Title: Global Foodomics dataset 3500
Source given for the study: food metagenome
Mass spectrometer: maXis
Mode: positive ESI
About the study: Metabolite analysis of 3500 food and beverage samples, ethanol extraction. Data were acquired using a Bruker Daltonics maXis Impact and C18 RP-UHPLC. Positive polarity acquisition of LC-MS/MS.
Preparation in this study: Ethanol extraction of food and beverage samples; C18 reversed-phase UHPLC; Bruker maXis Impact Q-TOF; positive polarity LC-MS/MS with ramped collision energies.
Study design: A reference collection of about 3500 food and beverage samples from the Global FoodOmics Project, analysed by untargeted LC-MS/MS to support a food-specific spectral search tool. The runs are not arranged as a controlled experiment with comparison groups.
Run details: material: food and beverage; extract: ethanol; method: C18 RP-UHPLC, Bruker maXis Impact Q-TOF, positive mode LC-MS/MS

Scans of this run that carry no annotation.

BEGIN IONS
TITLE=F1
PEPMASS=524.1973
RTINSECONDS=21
119.047 6
123.043 12
136.074 79
137.077 8
145.047 1
147.042 9
148.045 1
152.054 3
165.053 95
166.056 10
182.079 100
183.082 11
184.084 1
END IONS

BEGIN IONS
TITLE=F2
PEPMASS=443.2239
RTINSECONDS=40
85.027 29
112.083 23
127.036 31
174.967 23
186.967 42
191.036 22
198.969 20
276.995 38
317.082 100
320.170 23
END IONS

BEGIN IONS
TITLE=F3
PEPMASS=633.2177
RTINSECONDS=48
84.046 1
130.047 5
145.030 74
146.031 4
147.026 2
156.065 1
162.055 37
163.060 4
228.067 7
273.089 1
274.073 6
275.072 1
291.099 100
292.103 15
293.095 4
294.102 1
END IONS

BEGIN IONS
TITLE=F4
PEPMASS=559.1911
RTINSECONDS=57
144.079 2
146.058 11
159.089 3
188.069 100
189.072 12
190.076 1
205.095 25
206.101 3
END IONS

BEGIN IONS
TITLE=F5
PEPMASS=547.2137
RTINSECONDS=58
132.079 3
136.072 3
144.079 2
146.058 14
159.091 5
188.068 100
189.072 13
205.095 27
206.101 3
365.101 3
END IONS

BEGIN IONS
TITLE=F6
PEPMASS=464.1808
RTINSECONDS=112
147.076 19
149.094 19
159.079 28
175.074 37
187.112 35
193.086 17
201.124 21
217.117 18
229.121 25
247.132 73
248.131 23
265.144 100
287.120 44
303.091 21
339.111 26
449.179 66
END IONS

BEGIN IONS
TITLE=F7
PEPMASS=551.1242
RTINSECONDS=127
145.027 5
163.037 100
164.041 6
231.018 6
255.016 5
273.026 8
349.060 5
377.087 10
378.090 6
387.059 4
393.047 5
405.065 5
411.058 13
429.071 24
430.076 5
END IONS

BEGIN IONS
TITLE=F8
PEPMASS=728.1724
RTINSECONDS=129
163.037 21
164.042 2
185.020 2
215.051 2
355.095 5
359.071 4
374.079 4
377.083 100
378.088 11
END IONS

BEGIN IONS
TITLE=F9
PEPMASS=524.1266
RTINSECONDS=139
145.031 3
163.037 65
164.039 8
185.039 6
203.053 16
307.080 6
311.040 2
325.091 9
332.060 3
339.035 3
362.076 3
365.083 100
366.089 10
381.048 3
END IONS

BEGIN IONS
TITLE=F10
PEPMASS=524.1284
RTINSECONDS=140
163.038 91
164.039 9
185.041 5
203.050 20
261.026 4
281.057 4
325.093 8
365.082 100
366.087 12
END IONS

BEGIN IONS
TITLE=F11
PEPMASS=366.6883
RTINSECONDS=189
136.060 100
137.060 6
148.059 48
149.065 3
204.123 57
205.123 7
END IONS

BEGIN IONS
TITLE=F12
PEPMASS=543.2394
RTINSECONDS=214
129.098 7
136.074 3
159.081 17
175.120 3
177.087 3
213.127 3
231.015 3
231.138 8
335.095 4
487.207 4
541.226 6
543.239 100
END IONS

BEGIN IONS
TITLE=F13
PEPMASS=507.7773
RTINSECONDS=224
86.096 14
129.064 2
130.063 14
132.078 13
141.100 3
143.116 5
144.078 4
157.132 28
158.091 7
158.134 3
159.090 100
160.093 12
170.058 24
171.061 3
171.109 2
172.069 3
175.117 12
185.125 3
198.086 3
199.085 4
227.080 7
229.091 6
244.106 9
255.106 3
270.121 4
271.174 6
300.130 2
314.180 5
315.143 3
328.196 4
385.219 6
407.202 13
407.704 7
442.240 4
459.266 4
499.262 3
END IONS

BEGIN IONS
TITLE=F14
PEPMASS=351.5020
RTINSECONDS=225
86.096 13
130.063 100
131.067 9
157.132 5
159.091 6
164.080 4
166.084 4
170.059 10
206.044 5
255.108 6
307.128 4
312.133 25
315.131 4
END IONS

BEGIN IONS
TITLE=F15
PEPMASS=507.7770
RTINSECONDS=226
86.096 13
116.068 4
130.064 13
132.079 11
141.103 5
142.063 3
143.115 5
144.079 3
157.132 26
158.091 11
158.135 3
159.089 100
160.093 12
170.058 22
171.061 5
171.110 4
172.068 5
175.117 13
185.126 3
187.084 4
198.084 3
199.085 4
227.079 7
229.092 6
244.107 7
257.156 4
270.122 5
271.176 5
272.134 3
314.178 5
385.219 5
402.246 4
407.202 12
407.704 9
442.240 5
459.265 3
END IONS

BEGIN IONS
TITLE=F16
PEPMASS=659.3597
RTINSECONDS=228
86.094 16
157.131 7
163.035 3
177.163 6
185.125 4
187.071 5
199.179 8
201.118 6
212.097 4
227.175 7
229.117 66
230.121 3
247.124 6
254.143 5
272.154 6
300.154 100
301.155 14
302.153 4
367.236 5
368.221 3
385.243 19
386.246 4
413.240 35
414.242 7
467.134 5
526.332 3
656.235 4
END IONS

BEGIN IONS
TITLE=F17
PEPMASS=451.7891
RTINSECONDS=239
72.080 11
84.081 3
86.097 4
103.053 3
118.084 5
120.079 100
121.083 10
129.101 26
130.101 3
163.036 9
171.110 8
173.124 9
181.095 14
185.124 4
185.164 3
199.106 12
201.122 6
217.154 3
219.146 36
220.150 3
226.153 3
242.187 4
247.142 14
248.144 4
252.173 3
254.154 3
270.178 3
280.164 13
291.185 4
298.173 6
327.199 4
408.259 2
415.255 16
416.257 6
END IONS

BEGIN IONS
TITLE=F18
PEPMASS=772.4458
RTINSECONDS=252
86.093 5
177.051 4
185.127 4
187.071 3
199.179 31
227.173 23
228.177 4
229.119 5
247.125 4
248.130 3
272.157 6
298.203 5
300.154 43
301.154 7
302.164 3
328.147 2
340.257 3
342.201 45
343.207 11
344.207 3
360.211 3
385.243 16
386.251 5
395.231 2
413.239 100
414.241 22
481.300 4
498.328 15
499.325 4
526.324 35
527.328 11
528.334 4
611.420 3
639.409 6
640.411 4
772.450 10
END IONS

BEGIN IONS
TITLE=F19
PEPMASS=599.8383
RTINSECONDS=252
86.096 8
120.079 3
130.063 14
132.079 8
141.101 4
157.132 24
159.089 100
160.093 10
170.057 16
185.127 8
199.084 5
203.137 3
227.079 7
228.084 3
229.091 3
244.104 16
253.165 4
270.122 7
314.179 4
315.144 6
342.174 4
342.212 4
357.155 4
359.237 3
367.206 4
371.204 3
386.185 3
405.733 3
428.231 5
481.255 4
499.266 11
499.763 10
500.273 2
507.777 7
508.281 4
586.366 5
END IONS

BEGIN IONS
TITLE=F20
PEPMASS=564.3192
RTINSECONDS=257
86.095 10
130.064 12
131.065 3
132.079 8
142.064 3
157.132 27
158.135 4
159.089 100
160.093 13
170.058 19
185.126 4
187.082 3
199.085 3
207.064 4
227.078 6
229.089 7
244.105 12
255.106 3
257.156 3
270.124 6
271.175 8
300.128 4
314.182 4
315.143 6
342.175 4
367.205 3
371.208 3
385.226 3
407.197 3
428.228 5
463.745 16
464.246 10
472.259 4
499.266 3
515.332 4
516.287 6
END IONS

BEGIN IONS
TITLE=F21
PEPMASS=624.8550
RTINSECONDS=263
217.117 1
245.126 1
393.970 2
413.977 1
415.975 1
455.985 2
475.993 2
477.988 4
540.006 11
541.005 1
558.015 4
622.029 100
623.032 15
END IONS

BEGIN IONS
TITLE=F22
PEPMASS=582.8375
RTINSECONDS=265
70.064 4
72.078 3
118.087 4
120.079 100
121.080 8
129.101 52
163.039 6
171.110 10
185.162 5
199.107 14
217.080 4
219.147 79
220.150 14
226.152 4
233.110 7
242.186 11
247.142 58
248.146 9
314.135 13
334.158 8
360.226 3
394.212 6
413.203 3
431.214 31
432.214 6
559.307 20
560.309 3
END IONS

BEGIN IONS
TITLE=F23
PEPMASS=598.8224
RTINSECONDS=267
72.081 7
120.079 100
121.082 7
129.101 42
137.094 5
150.054 8
161.095 10
163.037 26
165.091 10
171.111 5
177.053 8
199.106 11
219.148 75
220.150 11
242.185 12
243.186 5
247.141 45
248.142 9
265.093 5
314.136 6
360.228 7
394.216 8
421.149 5
439.156 5
463.184 19
464.188 6
591.289 9
END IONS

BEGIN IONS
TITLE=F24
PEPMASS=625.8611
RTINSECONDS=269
86.096 6
87.053 2
120.079 3
147.111 3
157.058 3
173.127 5
174.085 3
185.089 2
201.121 3
202.081 6
217.131 4
219.149 3
245.127 6
247.141 4
260.196 4
315.168 2
344.196 6
393.968 3
402.197 2
413.979 3
415.970 2
425.263 3
455.984 2
475.995 3
476.995 2
477.985 5
478.991 3
491.263 5
506.333 3
540.006 8
541.008 9
558.015 3
590.331 3
622.029 35
623.031 100
624.032 18
END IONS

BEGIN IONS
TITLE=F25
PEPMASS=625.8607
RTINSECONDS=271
86.094 1
287.944 1
290.923 1
331.952 3
344.193 1
393.968 3
394.970 1
395.965 1
413.977 2
415.972 1
416.969 2
455.984 2
456.988 2
475.992 3
476.995 2
477.989 4
478.991 4
540.003 10
541.006 10
542.010 2
558.015 3
559.021 4
560.018 1
622.028 37
623.032 100
624.033 18
END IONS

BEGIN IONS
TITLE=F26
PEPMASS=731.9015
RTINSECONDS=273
120.078 18
129.100 46
157.058 11
174.086 36
199.106 14
202.080 28
217.131 73
219.147 25
242.184 36
245.127 100
246.129 19
247.142 58
281.122 17
282.107 11
299.134 28
314.135 12
332.160 11
344.195 56
345.200 12
346.209 26
360.227 13
394.213 14
418.207 11
431.214 74
432.217 21
446.202 16
491.266 19
545.272 18
559.310 54
560.310 15
590.332 15
631.362 55
631.864 47
632.362 15
672.394 24
673.397 12
END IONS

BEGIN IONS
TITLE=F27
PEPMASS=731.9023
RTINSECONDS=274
70.065 18
120.078 22
129.100 55
157.059 14
174.086 41
199.105 14
202.080 18
217.132 79
219.146 22
233.111 13
242.185 30
245.126 100
246.130 13
247.142 65
281.123 14
282.112 11
299.132 22
314.134 15
332.157 15
344.196 48
345.199 13
346.210 22
360.228 13
394.211 17
431.213 77
432.215 18
446.200 16
491.263 19
545.269 10
559.307 44
560.313 10
590.335 11
631.365 34
631.865 38
632.365 15
672.393 22
END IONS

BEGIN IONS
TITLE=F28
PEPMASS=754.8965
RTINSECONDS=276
120.079 14
129.061 11
129.101 42
143.081 16
171.074 17
188.102 51
199.106 17
216.097 38
217.131 58
218.135 13
219.146 17
242.185 28
245.126 100
246.129 13
247.142 49
314.134 12
344.196 60
345.199 13
346.211 22
360.227 10
394.215 9
463.187 60
464.187 11
465.184 9
491.266 29
492.267 9
541.286 9
590.335 21
591.279 26
592.280 13
647.349 38
647.847 39
648.352 26
704.363 23
746.397 11
746.888 9
END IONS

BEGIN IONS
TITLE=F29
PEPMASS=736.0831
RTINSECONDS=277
70.067 5
120.079 12
129.100 14
136.073 26
217.131 84
218.134 16
219.144 7
233.106 4
242.185 11
245.126 66
246.130 14
247.141 16
263.137 4
299.137 22
300.144 4
313.153 34
314.156 7
327.134 11
344.196 7
346.214 10
410.206 100
411.208 21
431.215 17
432.217 5
463.755 7
464.257 5
472.759 8
521.288 7
543.328 6
559.307 14
560.309 5
573.273 8
594.827 5
644.358 5
656.401 5
672.394 11
END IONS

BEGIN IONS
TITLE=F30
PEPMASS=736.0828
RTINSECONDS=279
70.065 11
120.078 34
129.101 58
171.110 11
199.107 19
217.081 11
217.131 54
219.148 38
242.184 35
245.126 49
247.142 60
248.145 14
313.153 11
314.137 19
334.160 13
344.195 21
346.211 23
360.226 11
410.207 19
431.214 100
432.216 24
463.756 39
464.260 16
472.764 41
498.783 18
521.286 13
559.307 54
560.311 17
580.829 13
594.823 13
595.323 15
631.362 23
631.863 11
644.356 12
656.405 22
672.393 30
END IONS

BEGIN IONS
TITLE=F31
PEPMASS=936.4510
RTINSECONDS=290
120.081 4
136.074 29
137.077 2
173.128 4
201.121 4
217.130 13
218.138 3
245.127 32
246.129 6
251.104 2
261.125 3
281.112 2
299.138 6
301.143 3
313.151 18
314.157 4
327.130 3
346.173 36
347.179 4
364.187 21
365.189 5
392.201 2
408.191 4
410.207 100
411.209 31
412.210 3
443.238 3
499.255 11
500.255 5
527.254 4
528.253 4
573.272 10
574.270 5
771.373 3
936.453 19
END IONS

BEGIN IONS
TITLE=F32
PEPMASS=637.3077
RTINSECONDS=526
147.115 5
239.042 5
295.105 5
337.023 32
393.084 32
394.084 6
469.118 4
525.180 33
526.179 8
581.242 100
582.244 36
583.250 8
637.303 42
END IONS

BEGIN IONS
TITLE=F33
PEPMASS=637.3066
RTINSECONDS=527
83.046 2
147.115 7
189.159 5
239.043 3
260.987 2
337.021 34
338.028 7
351.167 4
365.106 2
393.086 47
394.090 7
395.092 2
469.118 6
525.174 36
526.187 7
581.241 100
582.180 2
582.246 37
583.251 7
637.307 37
END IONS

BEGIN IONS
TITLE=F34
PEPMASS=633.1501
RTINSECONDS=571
223.061 8
224.059 5
225.047 7
226.042 3
227.043 3
266.999 2
285.009 5
286.009 4
287.007 6
299.061 9
300.059 4
301.061 10
302.059 2
355.069 10
356.068 10
357.066 20
358.067 7
360.028 3
361.028 6
365.111 2
371.099 3
372.103 3
373.102 3
431.088 3
633.149 100
END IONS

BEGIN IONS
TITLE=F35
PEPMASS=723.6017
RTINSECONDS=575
365.105 1
723.602 100
END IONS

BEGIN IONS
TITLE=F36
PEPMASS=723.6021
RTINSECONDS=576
597.480 2
723.604 100
END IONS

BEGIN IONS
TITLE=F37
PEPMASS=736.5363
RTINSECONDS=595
117.091 1
320.259 1
736.534 100
END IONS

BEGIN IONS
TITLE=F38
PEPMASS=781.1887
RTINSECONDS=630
184.071 12
223.062 8
285.006 4
299.058 8
301.059 4
355.069 15
356.071 9
357.066 5
358.070 4
359.030 7
360.024 4
361.034 4
365.105 9
373.089 3
659.590 4
781.189 100
END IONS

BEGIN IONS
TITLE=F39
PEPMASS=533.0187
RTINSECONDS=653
203.052 7
282.281 14
318.789 9
336.801 10
354.813 6
365.103 100
366.107 7
381.801 11
408.784 9
424.806 4
426.796 5
531.387 4
END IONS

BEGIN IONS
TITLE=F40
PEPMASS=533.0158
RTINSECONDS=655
137.057 6
203.049 14
282.275 16
318.791 7
336.800 7
363.792 5
365.105 100
366.107 14
367.116 5
381.797 15
408.788 5
426.794 12
531.393 7
531.482 4
END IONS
